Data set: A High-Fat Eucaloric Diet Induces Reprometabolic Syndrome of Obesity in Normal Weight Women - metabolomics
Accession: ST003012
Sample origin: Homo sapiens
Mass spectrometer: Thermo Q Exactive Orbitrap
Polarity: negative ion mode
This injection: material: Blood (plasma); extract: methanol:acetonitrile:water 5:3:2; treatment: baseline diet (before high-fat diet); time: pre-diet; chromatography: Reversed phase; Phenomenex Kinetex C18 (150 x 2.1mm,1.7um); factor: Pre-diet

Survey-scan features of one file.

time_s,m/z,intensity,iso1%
38,279.981,4.7e4,-
38,342.140,4.4e4,-
38,180.033,4.4e4,-
38,296.099,4.0e4,-
38,164.038,3.6e4,-
38,395.097,3.2e4,-
38,156.027,2.8e4,-
38,207.051,2.2e4,-
39,354.152,3.7e5,-
39,309.120,2.9e5,-
39,175.024,2.3e5,-
39,95.012,2.3e5,-
39,193.035,2.0e5,-
39,310.115,1.6e5,-
39,141.018,1.3e5,-
39,99.007,1.2e5,-
39,357.104,1.2e5,-
39,83.012,1.1e5,-
39,299.098,9.7e4,-
39,222.062,7.2e4,-
39,226.057,7.0e4,-
39,218.067,6.7e4,-
39,424.032,5.5e4,-
39,316.117,5.4e4,-
39,344.075,4.7e4,-
39,353.561,4.2e4,-
39,321.081,4.0e4,-
39,464.058,3.8e4,-
39,296.992,2.8e4,-
39,84.021,2.1e4,-
39,358.115,2.3e5,-
39,307.115,1.5e5,-
39,151.060,9.1e4,-
39,510.888,7.6e4,-
39,766.837,7.0e4,-
39,171.077,7.0e4,-
39,282.120,7.0e4,-
39,355.136,6.3e4,-
39,200.054,5.5e4,-
39,134.060,4.8e4,-
39,157.036,4.8e4,-
39,217.048,4.4e4,-
39,261.979,3.8e4,-
39,341.109,3.8e4,-
39,182.074,3.3e4,-
39,102.055,1.9e5,-
39,381.102,5.6e4,-
40,367.106,3.3e5,-
40,206.103,3.0e5,-
40,85.003,3.0e5,-
40,306.167,1.5e5,-
40,340.161,1.4e5,-
40,196.074,1.3e5,-
40,142.050,1.1e5,-
40,222.098,9.6e4,-
40,366.109,8.2e4,-
40,176.092,6.4e4,-
40,488.035,5.7e4,-
40,261.059,5.5e4,-
40,401.053,4.9e4,-
40,227.104,3.0e4,-
40,139.000,1.9e4,-
40,151.025,1.7e5,-
40,199.037,1.4e5,-
40,128.070,3.8e5,-
40,197.067,2.6e5,-
40,203.001,1.9e5,-
40,279.039,1.1e5,-
40,184.097,7.3e4,-
40,145.086,6.7e4,-
40,134.027,5.5e4,-
40,140.009,4.4e4,-
40,153.030,3.5e4,-
40,144.066,3.4e4,-
40,155.070,2.9e4,-
41,310.151,1.5e5,-
41,328.108,1.3e5,-
41,171.102,1.3e5,-
41,157.086,1.2e5,-
41,143.070,1.1e5,-
41,245.078,1.1e5,-
41,159.102,9.8e4,-
41,202.048,7.1e4,-
41,334.126,6.6e4,-
41,238.025,5.2e4,-
41,198.075,5.1e4,-
41,403.069,4.3e4,-
41,169.086,3.1e4,-
41,141.055,2.8e4,-
41,169.017,2.7e4,-
41,164.038,2.5e4,-
41,185.042,2.4e4,-
41,573.995,2.4e4,-
41,302.005,1.8e4,-
41,127.075,1.8e4,-
41,130.943,2.8e5,-
41,346.011,2.6e5,-
41,283.994,2.2e5,-
41,100.932,2.1e5,-
41,304.000,1.9e5,-
41,285.003,1.1e5,21
41,156.022,8.2e4,-
41,201.038,6.9e4,-
41,313.053,5.9e4,-
41,171.048,5.5e4,-
41,283.030,5.4e4,-
41,161.099,4.8e4,-
41,382.980,4.0e4,-
41,441.059,3.8e4,-
41,131.943,3.8e4,-
41,205.052,3.2e4,-
41,149.060,3.0e4,-
41,546.041,2.8e4,-
41,93.000,2.7e4,-
41,277.074,2.5e4,-
41,128.971,2.2e4,-
41,176.993,2.1e4,-
42,143.915,2.2e5,-
42,153.016,1.0e5,-
42,154.927,4.2e4,-
42,319.008,3.7e4,-
42,142.995,3.5e4,-
42,237.015,3.2e4,-
42,118.968,3.1e4,-
42,178.972,3.1e4,-
42,162.066,2.3e4,-
42,121.030,4.9e4,-
42,171.946,3.5e4,-
42,144.915,3.4e4,-
42,92.973,2.2e4,-
42,187.905,1.8e4,-
42,87.027,1.7e4,-
42,343.974,1.2e4,-
43,381.978,2.4e5,-
43,321.966,1.8e5,-
43,329.031,1.8e5,10
43,288.001,1.4e5,-
43,150.889,1.1e5,-
43,331.995,9.0e4,-
43,160.935,8.0e4,-
43,403.926,7.7e4,-
43,197.054,6.4e4,-
43,164.895,6.0e4,-
43,325.982,6.0e4,-
43,323.964,4.9e4,-
43,287.994,4.5e4,-
43,152.886,3.4e4,-
43,138.986,3.2e4,-
43,135.055,3.2e4,-
43,342.998,3.1e4,-
43,383.988,3.0e4,-
43,417.084,2.8e4,-
43,146.024,2.6e4,-
43,115.006,2.6e4,-
43,361.959,2.5e4,-
43,170.079,2.3e4,-
43,462.070,2.3e4,-
43,109.994,2.3e4,-
43,443.920,2.1e4,-
43,367.993,2.0e4,-
43,215.009,2.0e4,-
43,185.154,1.9e4,-
43,252.039,1.7e4,-
43,122.032,1.4e4,-
43,159.014,1.3e4,-
43,85.039,2.2e5,-
43,115.919,1.9e5,17
43,99.005,1.4e5,-
43,176.043,1.1e5,-
43,148.988,7.0e4,-
43,348.999,6.5e4,-
43,98.965,6.3e4,-
43,160.061,6.2e4,-
43,129.066,4.6e4,-
43,92.927,4.3e4,-
43,212.020,3.9e4,-
43,196.894,3.5e4,-
43,159.938,3.5e4,-
43,118.941,3.4e4,-
43,198.954,3.2e4,-
43,125.071,3.2e4,-
43,99.055,3.2e4,-
43,316.890,3.2e4,-
43,403.960,2.7e4,-
43,118.950,2.5e4,-
43,153.066,2.5e4,-
43,133.040,2.5e4,-
43,144.974,2.4e4,-
43,174.076,2.4e4,-
43,98.954,2.2e4,-
43,132.945,2.1e4,-
43,369.983,2.1e4,-
43,108.055,2.0e4,-
43,142.061,1.9e4,-
43,126.066,1.8e4,-
43,92.032,1.8e4,-
43,187.072,1.7e4,-
44,76.969,2.8e5,-
44,95.979,2.3e5,14
44,96.976,1.5e5,-
